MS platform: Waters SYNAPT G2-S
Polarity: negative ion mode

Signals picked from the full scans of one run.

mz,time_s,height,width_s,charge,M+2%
584.791,791,3.2e3,210,-,-
668.749,791,2.6e3,210,-,-
353.193,791,1.9e3,33,-,-
112.985,796,2.0e4,158,-,-
248.957,796,1.7e4,20,1,2
332.916,796,7.8e3,40,1,12
180.971,796,7.3e3,25,-,-
400.901,796,6.4e3,20,1,14
484.859,796,5.7e3,20,1,22
552.844,796,4.7e3,15,-,-
788.747,796,4.7e3,20,1,32
636.803,796,4.6e3,20,1,27
772.774,796,4.2e3,15,-,-
568.818,796,4.2e3,52,-,-
720.761,796,4.0e3,20,1,34
704.787,796,3.8e3,20,1,22
316.942,799,1.2e4,28,1,-
384.927,799,6.5e3,12,-,-
468.886,799,6.2e3,15,-,-
620.829,799,5.2e3,15,-,-
536.872,799,4.8e3,15,1,-
840.758,799,4.1e3,15,1,28
452.912,799,3.8e3,12,-,-
688.814,799,3.7e3,12,-,-
604.855,799,3.5e3,12,-,-
756.800,799,3.4e3,12,-,-
824.785,799,2.4e3,12,-,-
520.898,799,2.0e3,12,-,-
421.217,803,3.0e4,20,1,9
325.178,803,5.9e3,15,1,-
489.204,803,2.3e3,12,-,-
293.175,803,1.7e3,141,-,-
187.940,807,4.0e3,17,-,-
231.929,807,3.2e3,25,-,-
134.864,807,2.0e3,20,-,-
132.867,807,2.0e3,20,-,-
116.928,811,2.3e4,16,-,-
125.872,811,4.8e3,12,-,-
117.928,811,3.2e3,16,-,-
219.843,811,2.6e3,12,-,-
